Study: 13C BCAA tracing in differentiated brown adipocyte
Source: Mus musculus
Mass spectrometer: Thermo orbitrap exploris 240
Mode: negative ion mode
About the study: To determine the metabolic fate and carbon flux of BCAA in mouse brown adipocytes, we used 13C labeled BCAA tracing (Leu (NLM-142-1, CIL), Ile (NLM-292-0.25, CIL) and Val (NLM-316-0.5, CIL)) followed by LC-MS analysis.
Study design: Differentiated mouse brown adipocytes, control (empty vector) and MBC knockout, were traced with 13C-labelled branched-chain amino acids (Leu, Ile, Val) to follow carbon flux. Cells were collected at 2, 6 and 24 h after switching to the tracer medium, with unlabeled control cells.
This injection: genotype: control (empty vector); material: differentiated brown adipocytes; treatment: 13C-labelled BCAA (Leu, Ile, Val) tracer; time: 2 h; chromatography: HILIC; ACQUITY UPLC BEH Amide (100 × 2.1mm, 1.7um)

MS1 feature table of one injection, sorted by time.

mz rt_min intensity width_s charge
647.9720 6.44 4.4e5 6 -
635.0152 6.44 4.3e5 5 -
76.2565 6.44 4.1e5 5 -
701.0231 6.44 3.8e5 3 -
478.9750 6.44 3.0e5 4 -
73.0004 6.44 3.0e5 4 -
674.0364 6.44 2.9e5 3 -
331.0002 6.44 2.8e5 5 -
485.0030 6.44 2.7e5 6 -
673.0281 6.44 2.7e5 3 -
595.4917 6.44 2.2e5 5 -
155.0327 6.44 2.0e5 6 -
413.0025 6.44 1.8e5 6 -
560.9780 6.44 1.6e5 6 -
722.4601 6.44 1.5e5 5 -
396.9714 6.44 1.4e5 8 -
253.0307 6.44 1.3e5 5 -
832.9842 6.46 1.1e6 4 2
873.9851 6.46 1.0e6 3 -
616.4966 6.46 1.0e6 4 -
124.0016 6.46 9.9e5 6 -
657.4983 6.46 9.3e5 4 2
844.9640 6.46 9.0e5 4 -
553.9884 6.46 8.1e5 6 -
739.5013 6.46 7.7e5 4 2
619.0197 6.46 7.7e5 4 -
203.0742 6.46 7.4e5 5 -
696.9893 6.46 6.0e5 6 -
751.4813 6.46 5.9e5 4 -
203.0869 6.46 5.7e5 6 -
79.4496 6.46 4.9e5 3 -
512.9868 6.46 4.5e5 6 -
669.4792 6.46 4.5e5 5 2
778.9923 6.46 4.1e5 6 -
721.9595 6.46 3.8e5 5 -
96.7575 6.46 2.9e5 4 -
402.9998 6.46 2.3e5 5 -
802.9535 6.46 2.2e5 7 -
82.0033 6.46 2.0e5 5 -
416.0217 6.46 1.4e5 39 -
884.9568 6.46 1.4e5 8 -
586.9745 6.47 8.7e5 6 -
680.9579 6.47 7.6e5 3 1
614.9862 6.47 7.6e5 6 -
545.9728 6.47 5.7e5 6 -
635.9913 6.47 5.6e5 4 -
874.4857 6.47 4.7e5 5 -
845.4650 6.47 3.7e5 4 -
639.9565 6.47 3.3e5 6 -
822.9832 6.47 2.9e5 7 -
658.9760 6.47 2.9e5 6 -
186.0384 6.47 2.8e5 3 -
681.4592 6.47 2.6e5 4 2
729.9758 6.47 1.8e5 7 -
122.0224 6.49 7.7e5 9 -
532.9829 6.49 6.0e5 9 -
119.0171 6.49 5.9e5 8 -
304.0392 6.49 4.8e5 3 -
386.0416 6.49 4.8e5 3 -
504.9712 6.49 2.7e5 8 -
587.4748 6.49 1.6e5 3 -
659.9535 6.49 1.5e5 3 -
720.9508 6.49 1.3e5 3 -
134.0473 6.50 9.1e5 3 -
155.0018 6.50 8.7e5 14 -
281.1079 6.50 7.4e5 7 1
450.9797 6.50 4.9e5 10 -
119.0350 6.50 4.6e5 40 -
368.9764 6.50 4.4e5 12 1
292.0164 6.50 4.3e5 3 -
74.0247 6.50 4.1e5 3 -
222.0360 6.50 4.1e5 3 -
598.9550 6.50 3.6e5 5 -
72.0091 6.50 3.0e5 3 -
142.9962 6.50 2.7e5 11 -
158.0434 6.50 2.4e5 5 -
232.9791 6.50 1.9e5 3 -
557.9531 6.50 1.6e5 3 -
638.9474 6.50 1.2e5 7 -
140.0330 6.50 1.2e5 3 -
569.9344 6.50 8.0e4 3 2
546.4712 6.50 7.0e4 4 -
574.0096 6.50 7.0e4 8 -
286.9739 6.52 3.4e5 12 -
516.9516 6.52 2.8e5 8 -
434.9485 6.52 2.7e5 10 -
202.0334 6.52 1.6e5 6 -
622.9161 6.52 1.4e5 4 -
528.9321 6.52 9.9e4 3 2
495.9464 6.52 9.0e4 4 -
470.0238 6.52 8.2e4 3 -
492.0064 6.52 7.0e4 11 -
204.9706 6.53 3.0e5 17 -
521.1018 6.53 1.6e5 3 -
352.9450 6.53 1.5e5 12 -
220.1190 6.53 1.2e5 3 -
499.9116 6.53 7.3e4 3 -
556.9443 6.54 9.1e4 8 -
100.9856 6.54 7.9e4 8 -
165.0193 6.56 5.8e5 5 1
286.0604 6.56 2.6e5 3 -
270.9425 6.57 8.3e4 12 -
265.0831 6.59 2.5e5 4 1
172.9579 6.63 1.0e6 11 -
156.0278 6.63 4.6e5 3 -
292.0163 6.63 2.7e5 6 -
309.0400 6.63 2.2e5 4 -
116.9286 6.63 2.2e5 24 -
521.1019 6.63 1.7e5 4 1
120.0294 6.63 1.5e5 12 -
193.0354 6.63 1.5e5 13 -
154.9474 6.63 1.4e5 7 -
247.9900 6.63 1.1e5 3 -
173.9574 6.63 8.7e4 12 -
181.0480 6.63 8.5e4 19 -
296.0988 6.63 8.2e4 10 -
112.0153 6.63 8.0e4 7 -
232.9247 6.63 7.8e4 11 -
194.9059 6.64 5.0e5 21 -
179.0381 6.64 1.3e5 17 1
232.9791 6.64 1.1e5 12 -
236.9530 6.64 8.3e4 23 -
398.1777 6.64 7.2e4 7 -
395.1781 6.64 7.2e4 5 -
145.0139 6.65 3.4e5 3 -
246.0593 6.65 9.4e4 13 -
101.0244 6.67 9.5e5 7 -
302.0730 6.67 2.6e5 6 1
102.0277 6.67 1.8e5 3 -
131.0462 6.67 1.2e5 4 -
103.0307 6.68 9.4e4 3 -
117.0468 6.70 7.6e5 4 -
115.0401 6.70 5.2e5 4 1
102.0278 6.70 5.2e5 3 -
73.0569 6.70 3.0e5 4 -
248.9993 6.70 2.7e5 4 1
166.9961 6.70 2.3e5 4 1
71.0502 6.70 1.2e5 4 -
331.0026 6.70 1.1e5 4 -
315.0810 6.70 1.0e5 18 -
288.9919 6.70 1.0e5 4 -
272.8833 6.70 7.4e4 12 -
370.9944 6.70 7.4e4 4 -
413.0051 6.70 6.9e4 4 -
143.0350 6.71 1.0e5 6 -
335.0670 6.71 8.5e4 4 -
228.0643 6.72 9.1e4 3 -
164.0387 6.74 3.9e5 6 -
166.0622 6.74 1.4e5 6 -
203.0561 6.74 1.0e5 3 -
163.0522 6.74 1.0e5 5 -
164.0556 6.74 9.6e4 5 -
162.0489 6.74 8.5e4 6 -
246.0418 6.75 8.5e4 4 -
195.9059 6.75 7.5e4 22 -
169.0731 6.77 1.1e5 5 -
241.0930 6.78 1.8e5 3 -
308.0989 6.78 1.5e5 4 1
304.0888 6.78 9.4e4 3 -
189.0881 6.78 7.1e4 4 -
249.0469 6.79 3.8e5 5 1
127.0513 6.79 2.6e5 4 -
286.1022 6.79 1.7e5 5 -
161.0091 6.79 1.5e5 3 -
391.0708 6.79 1.3e5 6 1
477.1191 6.79 1.2e5 3 -
417.0977 6.79 1.0e5 3 -
413.0527 6.79 9.6e4 5 -
473.0741 6.79 7.1e4 4 -
146.0652 6.81 7.7e5 4 -
191.0665 6.81 4.8e5 4 -
104.0352 6.81 4.8e5 3 -
315.1199 6.81 3.8e5 3 1
215.1401 6.81 3.7e5 3 -
167.0438 6.81 3.6e5 4 1
309.0682 6.81 2.9e5 5 1
319.0273 6.81 2.7e5 4 -
395.1157 6.81 1.8e5 3 1
331.0501 6.81 1.8e5 5 1
289.0396 6.81 1.2e5 5 -
128.0354 6.81 1.2e5 5 -
335.0951 6.81 1.1e5 3 -
397.1224 6.81 8.2e4 3 -
118.0138 6.82 2.6e5 3 -
272.0865 6.83 5.5e5 4 1
231.0599 6.85 1.1e6 3 1
101.0244 6.85 7.6e5 4 -
278.0006 6.85 5.9e5 4 -
186.0384 6.85 5.1e5 4 -
245.0755 6.85 1.9e5 4 -
280.1039 6.85 1.9e5 4 -
72.0091 6.85 1.5e5 4 -
268.0416 6.85 1.3e5 4 -
208.0203 6.85 1.1e5 4 -
290.0236 6.85 1.0e5 4 -
350.0441 6.85 8.9e4 4 -
320.0476 6.85 8.6e4 5 -
284.0989 6.85 7.7e4 3 -
248.0129 6.85 7.0e4 4 -
131.0462 6.88 1.9e5 4 -
